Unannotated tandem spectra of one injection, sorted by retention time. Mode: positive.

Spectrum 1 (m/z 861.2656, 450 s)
Peak m/z	intensity
823.3099	4
823.5622	4
841.5845	56
841.9189	73
842.2538	54
842.5896	21
842.9225	10
843.2570	3
857.2576	4
857.5956	4
857.8197	3
858.0545	3
859.5793	6
861.2666	100

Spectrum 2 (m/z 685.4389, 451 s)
Peak m/z	intensity
104.9603	1
172.9543	1
186.9712	1
214.9465	1
254.9656	1
519.2587	1
520.2731	1
665.7104	1
683.4256	1
685.4387	100

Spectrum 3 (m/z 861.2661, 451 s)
Peak m/z	intensity
823.3101	4
823.5639	4
841.5858	68
841.9211	81
842.2537	66
842.5880	30
842.9239	14
843.2574	5
857.2649	5
857.5961	4
857.9313	3
858.0591	3
859.5857	7
861.2677	100

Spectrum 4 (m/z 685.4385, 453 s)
Peak m/z	intensity
104.9596	1
172.9556	1
184.8668	1
214.9490	1
228.9647	1
254.9679	1
519.2562	2
520.2631	1
683.4210	1
683.4667	1
685.4376	100

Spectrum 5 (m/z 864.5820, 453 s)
Peak m/z	intensity
823.5640	3
841.5848	63
841.9204	83
842.2548	55
842.5884	27
842.9206	13
843.2546	5
860.5873	7
860.9319	66
861.2665	100
861.6004	76
861.9365	37
862.2697	15
862.6080	5

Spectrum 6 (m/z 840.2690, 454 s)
Peak m/z	intensity
409.2581	46
438.2805	57
525.3489	72
554.3708	54
797.7861	50
798.0453	44
823.0600	46
823.3113	75
823.5566	100
823.8049	55
837.8146	73
838.0702	76
838.3175	67
838.5677	87

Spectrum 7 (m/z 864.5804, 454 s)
Peak m/z	intensity
823.5555	4
823.8149	4
841.5845	58
841.9188	80
842.2526	54
842.5895	30
842.9198	12
860.5897	7
860.9319	64
861.2661	100
861.6006	70
861.9357	41
862.2680	19
862.6041	6

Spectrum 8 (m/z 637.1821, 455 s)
Peak m/z	intensity
90.9417	8
104.9591	10
172.9551	7
176.0427	10
184.8644	7
186.9731	20
214.9469	23
240.9450	12
254.9657	13
268.9803	13
283.2546	8
467.3026	6
635.3614	6
637.1819	100

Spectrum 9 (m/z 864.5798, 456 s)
Peak m/z	intensity
823.8058	4
841.5842	54
841.9177	74
842.2518	51
842.5879	26
842.9203	11
843.2548	4
860.5915	9
860.9310	58
861.2656	100
861.5995	69
861.9335	38
862.2685	16
862.6019	7

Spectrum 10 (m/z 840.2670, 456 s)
Peak m/z	intensity
438.2816	47
467.3046	59
496.3257	55
797.7946	48
798.0397	48
823.0546	59
823.3080	71
823.5569	92
823.8051	83
837.5609	47
837.8212	100
838.0643	63
838.3109	76
838.5681	88

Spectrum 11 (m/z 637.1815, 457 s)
Peak m/z	intensity
104.9608	6
158.9372	6
172.9546	7
176.0423	8
186.9701	7
200.9356	7
214.9460	9
228.9639	11
254.9638	16
268.9838	9
336.9801	7
467.2997	9
554.3639	7
637.1806	100

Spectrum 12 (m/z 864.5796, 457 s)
Peak m/z	intensity
823.5599	6
841.5831	62
841.9182	80
842.2519	60
842.5870	33
842.9200	13
843.2542	6
860.5911	11
860.9290	63
861.2653	100
861.5993	79
861.9349	39
862.2698	17
862.5991	6

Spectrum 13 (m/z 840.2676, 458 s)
Peak m/z	intensity
380.2380	65
409.2590	59
438.2827	64
467.3026	68
554.3681	60
798.0416	64
823.3049	66
823.5602	100
823.8070	62
837.5623	62
837.8203	75
838.0646	77
838.3157	95
838.5666	75

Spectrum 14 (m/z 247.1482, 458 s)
Peak m/z	intensity
83.0224	4
107.0263	6
124.0562	100
125.0605	11
148.0599	35
165.0883	7

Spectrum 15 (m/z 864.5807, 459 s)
Peak m/z	intensity
823.3057	3
841.5833	61
841.9183	75
842.2533	52
842.5850	28
842.9177	12
843.2551	4
860.5921	6
860.9310	63
861.2650	100
861.5997	72
861.9335	41
862.2676	15
862.6032	7

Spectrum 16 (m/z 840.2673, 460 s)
Peak m/z	intensity
409.2626	47
467.3044	63
496.3279	54
525.3480	52
554.3659	64
823.3093	91
823.5586	57
823.8023	63
836.5676	55
837.5632	48
837.8179	88
838.0674	87
838.3232	100
838.5618	57

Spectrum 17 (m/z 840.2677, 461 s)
Peak m/z	intensity
409.2589	60
438.2778	63
496.3241	49
525.3505	61
583.3910	58
823.0632	50
823.3036	77
823.5604	100
823.8054	66
837.5680	67
837.8190	71
838.0679	89
838.3144	76
838.5655	71

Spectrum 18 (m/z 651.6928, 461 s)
Peak m/z	intensity
214.9473	10
228.9655	18
240.9468	10
244.1104	25
254.9638	11
519.2583	37
520.2601	12
637.1812	16
637.4304	14
637.6790	9
648.3661	100
648.4385	18
649.3704	29
651.6917	93

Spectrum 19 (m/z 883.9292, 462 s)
Peak m/z	intensity
841.5818	50
841.9158	54
842.2530	31
842.5879	18
860.2574	17
860.5889	19
860.9309	87
861.2646	100
861.6000	78
861.9366	43
862.2692	20
880.2744	38
880.6102	42
880.9497	34

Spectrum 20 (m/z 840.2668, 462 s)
Peak m/z	intensity
438.2805	47
438.7816	48
467.3040	54
554.3657	44
823.0574	55
823.3091	83
823.5625	62
823.8023	54
824.3068	51
837.5795	51
837.8208	66
838.0622	100
838.3195	83
838.5656	65

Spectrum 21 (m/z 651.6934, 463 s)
Peak m/z	intensity
104.9595	7
172.9552	6
186.9734	8
214.9461	8
240.9498	6
244.1108	13
519.2550	30
520.2608	9
636.9304	10
637.4262	11
648.3701	100
648.4343	14
649.3711	26
651.6904	63

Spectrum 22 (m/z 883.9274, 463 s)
Peak m/z	intensity
841.5834	45
841.9184	50
842.2518	43
842.5864	18
860.5978	17
860.9293	98
861.2662	100
861.6003	88
861.9356	42
862.2669	17
880.2762	33
880.6138	49
880.9463	50
881.2815	16

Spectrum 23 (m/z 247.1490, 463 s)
Peak m/z	intensity
104.9606	4
107.0282	16
124.0561	100
125.0590	10
148.0589	33
165.0896	7

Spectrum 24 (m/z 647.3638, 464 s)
Peak m/z	intensity
104.9582	2
172.9540	2
176.0410	2
176.9847	1
179.0435	1
184.8674	1
186.9714	3
214.9456	3
228.9638	3
240.9505	2
244.1118	2
254.9627	2
644.6034	2
647.3635	100

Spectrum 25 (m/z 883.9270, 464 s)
Peak m/z	intensity
841.5843	33
841.9171	62
842.2496	47
842.5854	19
860.5928	24
860.9302	82
861.2638	100
861.5991	79
861.9354	43
862.2652	21
880.2766	33
880.6100	46
880.9456	33
881.2795	19

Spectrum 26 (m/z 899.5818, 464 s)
Peak m/z	intensity
841.5836	76
841.9173	100
842.2513	68
842.5856	35
842.9177	21
843.2562	9
875.5991	7
875.9399	13
876.2768	11
876.6064	5
880.2770	6
880.6075	6
896.3483	6
896.6071	6

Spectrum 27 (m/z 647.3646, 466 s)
Peak m/z	intensity
64.9382	2
104.9604	2
172.9539	3
176.0424	1
184.8702	1
186.9700	1
214.9474	3
228.9650	2
244.1093	2
254.9657	2
554.3674	2
608.4216	3
645.4687	1
647.3641	100

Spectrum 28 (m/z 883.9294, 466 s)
Peak m/z	intensity
841.5817	39
841.9186	44
842.2504	28
842.5877	20
860.5890	23
860.9335	88
861.2642	100
861.6006	64
861.9344	37
862.2687	17
880.2786	39
880.6132	45
880.9504	35
881.2820	21

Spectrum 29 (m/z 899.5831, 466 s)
Peak m/z	intensity
841.5839	69
841.9166	100
842.2523	67
842.5861	30
842.9218	19
843.2566	7
875.6028	7
875.9390	14
876.2754	8
880.2753	8
880.6165	7
880.9460	6
896.1046	5
896.3586	7

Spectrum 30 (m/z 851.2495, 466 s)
Peak m/z	intensity
685.4396	28
686.4406	13
780.5612	51
781.5704	26
782.5672	9
812.5496	11
812.7990	12
834.8093	14
848.5795	27
848.8271	37
849.0757	47
849.3267	45
849.5742	29
851.2471	100

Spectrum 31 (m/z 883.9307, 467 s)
Peak m/z	intensity
841.5829	35
841.9200	44
842.2512	32
860.2565	16
860.5951	17
860.9308	86
861.2657	100
861.6010	65
861.9324	41
862.2695	20
880.2783	43
880.6121	58
880.9478	38
881.2812	21

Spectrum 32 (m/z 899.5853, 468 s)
Peak m/z	intensity
841.5827	83
841.9200	100
842.2523	81
842.5870	42
842.9213	21
843.2538	6
875.6017	10
875.9409	13
876.2750	14
880.2858	9
880.6114	9
880.9561	7
896.3554	6
896.8551	6

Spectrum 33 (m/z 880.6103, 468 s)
Peak m/z	intensity
841.5847	19
841.9171	13
842.2561	11
856.5986	11
860.0822	9
860.2563	13
860.5944	20
860.9312	73
861.2652	100
861.5988	57
861.9356	31
862.2721	16
876.9415	11
880.6140	66

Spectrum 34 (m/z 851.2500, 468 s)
Peak m/z	intensity
685.4346	14
780.5644	100
781.5706	49
782.5670	17
812.3044	19
812.5527	12
812.8005	17
834.8087	13
848.5753	29
848.8255	44
849.0781	45
849.3309	54
849.5775	40
851.2488	98

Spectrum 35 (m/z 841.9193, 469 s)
Peak m/z	intensity
409.2585	1
438.2816	1
467.3037	1
496.3261	1
554.3680	1
823.3082	1
823.5538	2
823.8084	1
824.0544	1
838.0755	1
838.3206	1
838.5616	1
839.3035	1
841.9183	100

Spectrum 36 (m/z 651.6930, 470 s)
Peak m/z	intensity
172.9559	12
214.9458	13
228.9659	12
240.9510	13
244.1095	32
519.2541	56
520.2601	13
608.4229	64
609.4280	29
636.9249	10
648.3709	33
648.4501	15
649.3667	15
651.6943	100

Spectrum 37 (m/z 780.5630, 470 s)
Peak m/z	intensity
116.1125	3
138.0270	3
524.3215	13
525.3212	4
538.3333	12
743.2542	4
761.2689	4
761.5190	4
777.5378	11
777.8700	14
778.2043	9
778.5472	7
778.8822	4
780.5634	100

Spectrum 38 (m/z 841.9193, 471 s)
Peak m/z	intensity
409.2603	1
438.2800	1
496.3253	1
554.3702	1
823.0614	1
823.5566	1
823.8064	1
824.0566	1
838.0646	1
838.3180	2
838.5677	2
839.0629	1
839.2917	1
841.9188	100

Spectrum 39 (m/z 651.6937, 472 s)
Peak m/z	intensity
172.9555	11
214.9484	12
240.9499	14
244.1102	31
268.9841	11
519.2589	29
520.2646	12
608.4208	100
609.4229	31
610.4337	13
648.4406	21
648.7728	13
649.3690	11
651.6953	67

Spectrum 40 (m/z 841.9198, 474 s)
Peak m/z	intensity
467.3023	2
496.3250	1
525.3475	1
823.0602	1
823.3104	1
823.5569	2
823.8111	1
824.0567	1
838.3123	2
838.5695	2
839.0627	1
839.2977	1
839.5501	1
841.9185	100

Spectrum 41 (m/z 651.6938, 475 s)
Peak m/z	intensity
172.9537	12
176.0407	16
186.9703	18
214.9476	30
244.1160	20
254.9651	13
519.2554	43
520.2578	14
608.4208	100
609.4284	48
648.3732	16
648.4284	13
648.7728	15
651.6974	89

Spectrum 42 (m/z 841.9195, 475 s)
Peak m/z	intensity
467.3031	1
496.3245	1
525.3468	1
823.3136	2
823.5532	2
823.8073	1
824.0568	1
838.0715	2
838.3171	2
838.5666	2
839.2919	1
839.5484	1
840.3333	1
841.9188	100

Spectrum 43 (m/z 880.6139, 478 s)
Peak m/z	intensity
838.0701	6
841.5795	10
841.9215	11
842.2547	6
860.2598	8
860.5958	18
860.9318	83
861.2651	100
861.6010	80
861.9351	39
862.2657	16
876.6096	12
876.9456	13
880.6133	95

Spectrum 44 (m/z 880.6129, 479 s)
Peak m/z	intensity
841.9193	10
860.0837	7
860.2619	8
860.3365	6
860.5952	13
860.9307	78
861.2660	100
861.5987	78
861.9329	41
862.2699	15
876.6108	12
876.9468	10
877.2780	7
880.6108	94

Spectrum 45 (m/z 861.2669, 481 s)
Peak m/z	intensity
409.2589	1
525.3491	2
554.3719	1
583.3918	2
823.5590	2
823.8041	1
841.5845	22
841.9196	27
842.2524	19
842.5849	10
842.9205	3
848.8272	2
859.5807	3
861.2657	100

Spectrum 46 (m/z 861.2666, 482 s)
Peak m/z	intensity
409.2603	1
794.5767	2
795.5705	2
823.3058	1
823.5618	2
823.8051	2
841.5836	19
841.9175	25
842.2540	18
842.5856	9
842.9187	3
849.0773	1
859.5812	2
861.2662	100

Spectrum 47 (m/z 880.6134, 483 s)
Peak m/z	intensity
841.5848	10
841.9240	6
860.2596	7
860.3399	5
860.5889	15
860.9307	70
861.2667	90
861.5996	68
861.9332	33
862.2705	11
862.6017	8
876.6083	10
876.9451	8
880.6129	100

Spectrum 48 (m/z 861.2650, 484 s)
Peak m/z	intensity
380.2338	1
467.3035	2
525.3477	2
794.5768	4
795.5854	2
823.3084	1
823.5555	2
841.5839	19
841.9168	24
842.2526	15
842.5873	10
842.9230	3
859.5796	2
861.2650	100

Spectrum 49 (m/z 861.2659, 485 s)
Peak m/z	intensity
496.3246	2
525.3477	1
554.3698	2
794.5776	3
795.5726	2
823.8015	1
841.5821	16
841.9162	20
842.2505	14
842.5851	7
842.9185	2
849.0809	2
859.5795	2
861.2644	100

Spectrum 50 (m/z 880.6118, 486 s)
Peak m/z	intensity
838.3165	7
841.5810	6
841.9287	6
860.2595	6
860.5950	10
860.9300	88
861.2641	100
861.5979	72
861.9331	30
862.2639	16
862.6002	5
876.6102	12
876.9416	12
880.6122	100

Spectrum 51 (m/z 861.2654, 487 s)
Peak m/z	intensity
409.2579	1
438.2797	1
467.3040	2
554.3708	2
794.5721	2
795.5761	2
823.3057	1
841.5819	12
841.9189	15
842.2537	13
842.5869	4
842.9161	2
853.5838	1
861.2645	100

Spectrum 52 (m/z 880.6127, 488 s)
Peak m/z	intensity
837.8184	5
841.9124	5
860.5872	10
860.9296	69
861.2650	92
861.5978	63
861.9331	33
862.2654	16
862.6086	5
876.6123	12
876.9438	11
877.2802	5
877.6229	4
880.6123	100

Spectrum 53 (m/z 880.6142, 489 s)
Peak m/z	intensity
837.8192	4
860.0768	4
860.2553	4
860.5914	6
860.9325	69
861.2665	88
861.6005	64
861.9373	31
862.2682	15
862.6099	4
876.6185	8
876.9438	10
877.2786	4
880.6141	100

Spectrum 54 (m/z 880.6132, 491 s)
Peak m/z	intensity
837.8157	5
838.0754	5
838.3176	5
860.2540	6
860.5838	7
860.9326	69
861.2667	98
861.5984	72
861.9333	33
862.2674	13
876.6019	8
876.9479	7
877.2895	4
880.6131	100

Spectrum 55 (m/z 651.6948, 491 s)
Peak m/z	intensity
172.9542	6
176.0426	6
186.9729	9
214.9461	6
244.1111	15
254.9669	10
496.8276	6
519.2573	26
525.3485	5
585.4511	7
637.1772	6
648.3645	5
649.4408	5
651.6927	100

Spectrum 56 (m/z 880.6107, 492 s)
Peak m/z	intensity
837.8173	4
841.5787	4
860.5881	7
860.9296	60
861.2637	88
861.5984	64
861.9326	29
862.2652	13
862.5944	5
863.3315	4
876.6047	8
876.9426	6
877.2747	5
880.6111	100

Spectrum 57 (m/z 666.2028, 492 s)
Peak m/z	intensity
172.9556	16
495.2659	21
519.2549	55
520.2625	18
651.4479	25
651.6911	39
651.9472	22
652.1936	12
662.6976	49
662.9490	38
663.2034	18
663.4507	17
664.4594	13
666.2010	100

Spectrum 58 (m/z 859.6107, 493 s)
Peak m/z	intensity
409.2589	25
467.8028	22
496.3215	14
554.3638	14
583.3950	16
812.2988	18
812.5500	25
812.7991	25
816.5552	15
823.5544	15
841.5766	100
841.9139	85
842.2460	62
842.5854	35

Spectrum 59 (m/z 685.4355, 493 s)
Peak m/z	intensity
685.4351	100

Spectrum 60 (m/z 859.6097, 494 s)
Peak m/z	intensity
409.2575	32
438.2797	33
467.3021	25
496.3257	36
525.3455	19
554.3644	21
583.3914	20
812.5499	19
812.7995	21
841.5839	81
841.9148	100
842.2535	56
842.5846	25
856.5872	21

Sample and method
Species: Paenibacillus
MS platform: impact HD
Preparation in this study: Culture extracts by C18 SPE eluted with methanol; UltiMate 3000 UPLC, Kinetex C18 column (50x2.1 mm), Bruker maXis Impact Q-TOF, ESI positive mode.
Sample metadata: medium: BHI; material: bacterial culture extract; time: 48 h
Project: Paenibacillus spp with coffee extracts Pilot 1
